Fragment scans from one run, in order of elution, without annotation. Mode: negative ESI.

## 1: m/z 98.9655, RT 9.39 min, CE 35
82.9529: 100; 90.9893: 71

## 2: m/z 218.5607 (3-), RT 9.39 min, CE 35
58.9847: 3; 66.1342: 2; 69.3198: 2; 75.6919: 2; 78.9176: 82; 80.9156: 100; 82.9233: 2; 83.7719: 3; 98.5308: 2; 114.9193: 3; 115.7608: 2; 123.6956: 3; 160.8421: 8; 169.0084: 2; 220.6514: 6; 241.9413: 3; 280.0000: 2; 306.2354: 2; 352.4950: 2; 374.5208: 2; 473.2786: 2

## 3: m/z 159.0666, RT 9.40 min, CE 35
61.9871: 11; 65.0133: 12; 74.9926: 11; 76.9900: 4; 78.9176: 100; 80.9156: 26; 91.0289: 5; 93.0526: 3; 97.0646: 4; 106.0399: 11; 115.0753: 17; 118.0399: 7; 119.0475: 4; 132.0556: 14; 132.9832: 2; 135.9815: 2; 159.0661: 17

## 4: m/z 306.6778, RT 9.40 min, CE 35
78.9176: 32; 80.9155: 65; 94.9659: 1; 182.8243: 2; 202.8198: 2; 280.7745: 2; 306.6777: 100

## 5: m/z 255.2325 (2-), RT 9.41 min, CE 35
78.9176: 3; 80.9155: 8; 138.8740: 1; 150.9492: 1; 152.9467: 1; 176.8165: 16; 219.8450: 1; 222.5217: 1; 255.2327: 100

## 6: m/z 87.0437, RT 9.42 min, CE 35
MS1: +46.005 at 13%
61.0020: 6; 82.9835: 6; 87.0438: 100

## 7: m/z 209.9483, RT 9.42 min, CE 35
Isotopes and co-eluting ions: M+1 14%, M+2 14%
61.9871: 100; 141.0005: 4; 156.0115: 3; 209.9486: 50

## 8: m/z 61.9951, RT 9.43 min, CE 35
60.9919: 1; 61.9871: 100; 61.9951: 26

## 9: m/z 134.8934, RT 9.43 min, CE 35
99.9246: 3; 134.8935: 100

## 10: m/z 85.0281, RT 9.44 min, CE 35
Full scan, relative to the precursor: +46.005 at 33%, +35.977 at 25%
68.9549: 20; 85.0283: 100

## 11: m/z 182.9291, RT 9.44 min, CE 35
61.9871: 100; 78.9176: 44; 80.9156: 43; 182.9293: 45

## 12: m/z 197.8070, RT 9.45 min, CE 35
78.9176: 3; 160.8412: 37; 162.8382: 100; 197.8074: 70

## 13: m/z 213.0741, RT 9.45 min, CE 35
63.9612: 10; 64.9690: 20; 65.9684: 1; 66.9648: 1; 78.9177: 1; 92.0492: 3; 93.0526: 3; 132.8668: 2; 134.8642: 1; 136.0426: 2; 137.0463: 2; 141.0005: 4; 142.0040: 5; 146.0965: 1; 147.0998: 7; 148.1122: 1; 149.1155: 12; 156.0116: 1; 157.0153: 2; 213.0779: 100

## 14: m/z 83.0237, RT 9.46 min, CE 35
53.9359: 1; 63.9742: 1; 64.9269: 1; 65.9972: 1; 66.9579: 3; 83.0238: 100

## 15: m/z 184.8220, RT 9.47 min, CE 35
61.9871: 100; 80.9155: 61; 184.8221: 59

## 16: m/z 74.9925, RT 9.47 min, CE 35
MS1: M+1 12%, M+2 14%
59.9660: 1; 74.9925: 100

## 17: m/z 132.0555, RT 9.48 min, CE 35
55.0672: 4; 63.0872: 3; 64.0180: 8; 65.0133: 13; 67.0289: 58; 74.9925: 7; 75.9741: 3; 77.0133: 5; 81.0446: 14; 90.0338: 5; 91.0289: 100; 93.0003: 5; 105.0445: 27; 132.0556: 84

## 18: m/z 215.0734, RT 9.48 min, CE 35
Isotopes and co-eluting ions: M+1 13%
65.9570: 10; 66.9648: 22; 78.9176: 25; 80.9155: 22; 92.0491: 3; 93.0526: 3; 110.9247: 4; 112.9220: 3; 134.8642: 33; 136.8617: 12; 138.0385: 3; 139.0419: 3; 142.9962: 4; 143.9996: 4; 144.0079: 5; 147.0997: 8; 149.1154: 14; 156.8720: 2; 158.0072: 2; 159.0107: 2; 188.8790: 7; 215.0735: 100

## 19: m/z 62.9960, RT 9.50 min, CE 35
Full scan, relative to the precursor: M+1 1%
60.9919: 1; 62.9961: 100

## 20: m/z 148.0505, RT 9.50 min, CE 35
65.0133: 23; 74.9926: 42; 92.0493: 46; 106.0399: 39; 117.0989: 15; 146.0965: 52; 148.0506: 100

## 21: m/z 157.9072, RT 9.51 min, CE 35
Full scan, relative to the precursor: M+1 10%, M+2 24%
61.9871: 100; 78.9176: 6; 80.9155: 3; 92.0493: 10; 157.9073: 71

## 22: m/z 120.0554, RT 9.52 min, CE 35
54.9281: 2; 61.9871: 14; 65.0132: 5; 79.0288: 5; 93.0333: 3; 120.0555: 100

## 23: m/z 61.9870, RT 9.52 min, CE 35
60.9919: 1; 61.9871: 100; 61.9951: 27

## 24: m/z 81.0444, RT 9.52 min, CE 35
80.9155: 100

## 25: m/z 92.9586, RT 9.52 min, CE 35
65.0132: 36; 65.0383: 12; 65.9972: 16; 73.0103: 34; 74.9895: 15; 92.9586: 100

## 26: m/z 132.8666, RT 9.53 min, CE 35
65.0132: 2; 74.9895: 1; 74.9925: 2; 91.0288: 2; 92.0321: 1; 93.0000: 5; 106.0397: 1; 132.8667: 100

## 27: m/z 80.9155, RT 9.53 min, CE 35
80.9156: 100

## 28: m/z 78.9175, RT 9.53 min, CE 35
78.9176: 100

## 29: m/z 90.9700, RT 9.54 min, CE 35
50.0024: 13; 55.9415: 1; 59.0125: 1; 59.9660: 2; 64.0181: 2; 65.0133: 1; 70.0184: 1; 73.0965: 1; 74.9895: 19; 75.9609: 1; 90.9701: 100

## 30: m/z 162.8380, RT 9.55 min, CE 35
65.0132: 1; 80.9156: 18; 82.0398: 1; 121.0508: 5; 136.0508: 1; 162.8382: 100

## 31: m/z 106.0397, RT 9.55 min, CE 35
59.9953: 6; 64.0180: 11; 65.0132: 15; 79.0289: 1; 106.0398: 100

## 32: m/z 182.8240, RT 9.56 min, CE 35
61.9871: 100; 78.9176: 11; 80.9155: 11; 182.8241: 19

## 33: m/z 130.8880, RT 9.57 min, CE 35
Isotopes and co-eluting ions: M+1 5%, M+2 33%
65.0133: 2; 89.0133: 4; 90.0085: 1; 130.8881: 100

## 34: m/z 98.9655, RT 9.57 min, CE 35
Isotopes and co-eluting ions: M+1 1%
60.9918: 100; 87.0353: 79; 90.0709: 80; 96.0297: 73; 96.1260: 73

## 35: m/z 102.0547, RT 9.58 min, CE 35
73.0282: 70; 78.9721: 4; 96.1227: 5; 102.0547: 100

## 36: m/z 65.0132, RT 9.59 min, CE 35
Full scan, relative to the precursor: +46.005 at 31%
64.0054: 3; 64.9690: 1; 65.0132: 100

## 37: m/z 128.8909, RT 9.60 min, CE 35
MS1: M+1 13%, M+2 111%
128.8909: 100; 129.0909: 1

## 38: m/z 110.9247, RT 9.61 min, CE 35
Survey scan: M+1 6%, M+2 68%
63.9670: 1; 68.0127: 2; 75.0829: 1; 102.8515: 1; 103.8569: 1; 110.9248: 100

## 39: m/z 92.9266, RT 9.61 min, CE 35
63.9717: 2; 64.0591: 2; 65.0132: 10; 65.0385: 3; 65.9973: 3; 73.0103: 10; 74.9895: 4; 92.9268: 100

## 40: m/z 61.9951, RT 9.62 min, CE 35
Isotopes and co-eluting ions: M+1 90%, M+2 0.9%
61.9871: 100; 61.9951: 25

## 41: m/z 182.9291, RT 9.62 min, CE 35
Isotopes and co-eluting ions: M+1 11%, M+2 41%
61.9871: 100; 78.9176: 7; 80.9156: 8; 182.9292: 47

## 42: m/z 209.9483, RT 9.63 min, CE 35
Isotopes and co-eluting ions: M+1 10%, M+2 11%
61.9871: 100; 141.0004: 3; 209.9484: 48

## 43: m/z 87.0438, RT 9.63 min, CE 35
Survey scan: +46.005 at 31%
55.6157: 4; 58.1996: 5; 59.0242: 4; 68.3306: 5; 70.0913: 5; 72.3707: 5; 75.3972: 5; 87.0438: 100

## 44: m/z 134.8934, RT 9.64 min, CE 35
99.9245: 3; 134.8935: 100

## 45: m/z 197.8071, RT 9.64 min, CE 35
160.8412: 36; 162.8382: 100; 197.8073: 65

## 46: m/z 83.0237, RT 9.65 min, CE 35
58.9940: 1; 65.0133: 1; 66.9580: 2; 72.9490: 1; 79.1090: 1; 83.0238: 100

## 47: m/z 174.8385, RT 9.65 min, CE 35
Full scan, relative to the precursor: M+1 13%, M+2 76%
78.9176: 40; 80.9155: 52; 174.8383: 100

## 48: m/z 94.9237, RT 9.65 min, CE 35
76.9688: 100; 94.9237: 2

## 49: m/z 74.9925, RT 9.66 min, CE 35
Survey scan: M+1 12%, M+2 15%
59.9662: 1; 74.9925: 100

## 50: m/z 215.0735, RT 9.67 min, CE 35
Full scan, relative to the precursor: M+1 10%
65.9570: 11; 66.9648: 25; 78.9176: 21; 80.9156: 19; 92.0493: 2; 93.0526: 5; 110.9250: 3; 112.9218: 4; 134.8642: 19; 136.8618: 8; 138.0384: 3; 139.0417: 1; 142.9963: 3; 143.9996: 6; 144.0079: 6; 147.0999: 9; 149.1154: 14; 156.8724: 2; 159.0107: 3; 188.8790: 32; 189.8795: 3; 215.0735: 100

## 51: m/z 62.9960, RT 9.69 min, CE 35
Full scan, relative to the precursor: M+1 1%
60.9919: 1; 62.9961: 100

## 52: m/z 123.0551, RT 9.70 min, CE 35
50.9474: 13; 51.9947: 13; 58.0285: 15; 59.0217: 13; 78.9761: 12; 81.0445: 83; 82.0285: 25; 123.0552: 100

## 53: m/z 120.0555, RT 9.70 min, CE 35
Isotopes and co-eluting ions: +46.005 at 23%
61.9871: 20; 65.0132: 4; 120.0555: 100

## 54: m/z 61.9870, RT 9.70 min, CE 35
61.9871: 100; 61.9951: 22

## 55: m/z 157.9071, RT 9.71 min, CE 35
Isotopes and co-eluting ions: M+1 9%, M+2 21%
61.9871: 100; 92.0493: 2; 157.9073: 71

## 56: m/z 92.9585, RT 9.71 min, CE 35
60.9986: 5; 65.0133: 12; 65.9972: 5; 73.0103: 20; 74.9895: 9; 92.9587: 100

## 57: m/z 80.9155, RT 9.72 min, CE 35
80.9155: 100; 80.9639: 1; 81.0444: 1

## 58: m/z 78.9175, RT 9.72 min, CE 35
78.9176: 100

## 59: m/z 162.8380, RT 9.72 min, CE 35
80.9156: 7; 82.0397: 1; 121.0508: 4; 136.0504: 1; 162.8382: 100

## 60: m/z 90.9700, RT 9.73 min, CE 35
50.0024: 8; 50.0591: 1; 55.0007: 1; 59.9660: 4; 64.0180: 3; 74.9895: 19; 75.9610: 3; 90.9701: 100

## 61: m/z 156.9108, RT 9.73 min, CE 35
61.9871: 100; 78.9176: 5; 80.9156: 11; 93.0526: 10; 130.0399: 5; 156.9109: 41

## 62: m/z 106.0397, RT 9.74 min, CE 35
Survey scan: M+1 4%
52.0678: 1; 59.9953: 4; 64.0180: 10; 65.0133: 15; 79.0290: 1; 106.0399: 100

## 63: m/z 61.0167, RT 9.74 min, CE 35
60.9919: 100

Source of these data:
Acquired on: Q Exactive
Method: HILIC negative mode DDA
Run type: blank
Study: Homarine catabolism: Isotope-tracing metabolomics experiments for cruise RC104
Repository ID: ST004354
